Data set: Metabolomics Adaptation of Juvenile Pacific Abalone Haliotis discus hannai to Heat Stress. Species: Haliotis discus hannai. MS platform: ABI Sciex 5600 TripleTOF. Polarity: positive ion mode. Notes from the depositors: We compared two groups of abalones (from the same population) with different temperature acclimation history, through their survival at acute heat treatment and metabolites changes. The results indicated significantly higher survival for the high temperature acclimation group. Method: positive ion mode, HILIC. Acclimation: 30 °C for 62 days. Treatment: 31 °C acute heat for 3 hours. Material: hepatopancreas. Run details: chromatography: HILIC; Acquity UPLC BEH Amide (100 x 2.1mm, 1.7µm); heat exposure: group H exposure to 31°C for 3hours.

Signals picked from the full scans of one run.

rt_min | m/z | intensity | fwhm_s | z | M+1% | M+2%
0.44 | 424.403 | 6.3e3 | 4 | 1 | 26 | -
0.44 | 209.187 | 4.4e3 | 6 | 1 | 18 | -
0.44 | 482.448 | 4.3e3 | 6 | - | - | -
0.44 | 452.436 | 3.5e3 | 6 | - | - | -
0.44 | 526.479 | 3.3e3 | 6 | - | - | -
0.44 | 329.037 | 2.9e3 | 6 | 1 | 13 | -
0.44 | 118.917 | 2.7e3 | 6 | - | - | -
0.44 | 504.365 | 2.2e3 | 3 | - | - | -
0.44 | 252.149 | 1.7e3 | 6 | - | - | -
0.44 | 72.054 | 1.7e3 | 6 | - | - | -
0.46 | 228.203 | 1.8e4 | 6 | - | - | -
0.46 | 453.386 | 1.8e4 | 6 | 1 | 28 | 5
0.46 | 231.194 | 1.3e4 | 6 | 1 | 13 | -
0.46 | 258.208 | 1.2e4 | 6 | - | - | -
0.46 | 145.113 | 1.0e4 | 6 | - | - | -
0.46 | 102.945 | 8.8e3 | 6 | - | - | -
0.46 | 355.227 | 6.4e3 | 3 | - | - | -
0.46 | 243.195 | 6.3e3 | 6 | - | - | -
0.46 | 496.466 | 3.4e3 | 6 | 1 | 25 | -
0.46 | 241.179 | 3.3e3 | 6 | - | - | -
0.46 | 83.962 | 2.0e3 | 6 | - | - | -
0.46 | 241.027 | 1.9e3 | 6 | - | - | -
0.46 | 324.260 | 1.7e3 | 6 | - | - | -
0.47 | 468.433 | 5.6e3 | 4 | 1 | 26 | -
0.47 | 82.076 | 1.8e3 | 6 | - | - | -
0.48 | 685.263 | 1.5e4 | 2 | - | - | -
0.48 | 512.461 | 4.1e3 | 6 | - | - | -
0.48 | 539.212 | 2.4e3 | 6 | - | - | -
0.48 | 688.260 | 2.1e3 | 2 | - | - | -
0.48 | 540.496 | 1.9e3 | 5 | - | - | -
0.52 | 427.355 | 2.1e4 | 3 | - | - | -
0.52 | 373.251 | 8.8e3 | 2 | - | - | -
0.52 | 297.081 | 8.7e3 | 3 | - | - | -
0.52 | 372.099 | 6.3e3 | 2 | - | - | -
0.52 | 281.049 | 6.2e3 | 4 | - | - | -
0.52 | 355.069 | 5.3e3 | 3 | - | - | -
0.52 | 329.004 | 4.2e3 | 3 | - | - | -
0.52 | 763.597 | 3.9e3 | 4 | - | - | -
0.52 | 301.214 | 3.9e3 | 3 | - | - | -
0.52 | 207.030 | 2.4e3 | 4 | - | - | -
0.52 | 779.595 | 1.7e3 | 4 | - | - | -
0.53 | 179.105 | 1.3e4 | 2 | - | - | -
0.53 | 545.214 | 1.0e4 | 3 | 1 | 42 | -
0.53 | 271.167 | 6.1e3 | 4 | - | - | -
0.53 | 651.276 | 5.7e3 | 7 | - | - | -
0.53 | 327.007 | 5.0e3 | 3 | - | - | -
0.53 | 323.220 | 4.0e3 | 4 | - | - | -
0.53 | 167.078 | 2.5e3 | 4 | - | - | -
0.54 | 471.286 | 2.0e4 | 3 | - | - | -
0.54 | 239.127 | 1.8e4 | 3 | - | - | -
0.54 | 302.266 | 1.3e4 | 3 | - | - | -
0.54 | 185.116 | 8.8e3 | 5 | - | - | -
0.54 | 369.261 | 6.6e3 | 2 | - | - | -
0.54 | 566.407 | 5.9e3 | 3 | - | - | -
0.54 | 151.095 | 4.8e3 | 13 | - | - | -
0.54 | 730.430 | 4.5e3 | 3 | - | - | -
0.54 | 237.156 | 3.9e3 | 4 | - | - | -
0.54 | 273.183 | 3.6e3 | 4 | - | - | -
0.54 | 221.152 | 3.2e3 | 6 | - | - | -
0.54 | 249.155 | 3.2e3 | 4 | - | - | -
0.54 | 133.101 | 2.5e3 | 10 | - | - | -
0.54 | 712.418 | 2.4e3 | 3 | - | - | -
0.54 | 94.064 | 1.7e3 | 8 | - | - | -
0.56 | 547.230 | 1.5e4 | 11 | - | - | -
0.56 | 333.205 | 1.3e4 | 3 | 1 | 23 | -
0.56 | 316.282 | 1.2e4 | 3 | - | - | -
0.56 | 691.417 | 1.2e4 | 3 | 1 | 44 | -
0.56 | 357.299 | 1.2e4 | 2 | - | - | -
0.56 | 640.407 | 1.0e4 | 5 | - | - | -
0.56 | 623.246 | 9.7e3 | 10 | 1 | 41 | -
0.56 | 429.278 | 9.2e3 | 3 | - | - | -
0.56 | 361.272 | 8.9e3 | 2 | - | - | -
0.56 | 477.297 | 8.8e3 | 3 | - | - | -
0.56 | 189.126 | 5.1e3 | 4 | - | - | -
0.56 | 329.210 | 4.8e3 | 5 | - | - | -
0.56 | 153.090 | 4.4e3 | 4 | - | - | -
0.56 | 621.232 | 4.2e3 | 5 | - | - | -
0.56 | 142.122 | 3.9e3 | 4 | - | - | -
0.56 | 475.321 | 3.8e3 | 4 | - | - | -
0.56 | 214.142 | 3.8e3 | 5 | - | - | -
0.56 | 156.137 | 3.7e3 | 5 | - | - | -
0.56 | 565.399 | 3.3e3 | 3 | - | - | -
0.56 | 173.130 | 3.1e3 | 4 | - | - | -
0.56 | 121.099 | 2.9e3 | 4 | - | - | -
0.56 | 147.116 | 2.1e3 | 4 | - | - | -
0.56 | 191.141 | 2.1e3 | 3 | - | - | -
0.56 | 139.111 | 2.0e3 | 7 | - | - | -
0.56 | 183.115 | 1.7e3 | 4 | - | - | -
0.57 | 597.391 | 2.0e4 | 8 | - | - | -
0.57 | 438.378 | 1.8e4 | 3 | 1 | 33 | -
0.57 | 598.395 | 1.7e4 | 3 | - | - | -
0.57 | 285.240 | 1.4e4 | 4 | - | - | -
0.57 | 287.237 | 1.2e4 | 3 | - | - | -
0.57 | 109.100 | 1.2e4 | 4 | - | - | -
0.57 | 407.255 | 1.1e4 | 4 | - | - | -
0.57 | 403.284 | 1.0e4 | 3 | - | - | -
0.57 | 291.194 | 9.4e3 | 3 | - | - | -
0.57 | 424.359 | 9.3e3 | 5 | - | - | -
0.57 | 261.220 | 9.1e3 | 2 | - | - | -
0.57 | 452.393 | 8.4e3 | 3 | - | - | -
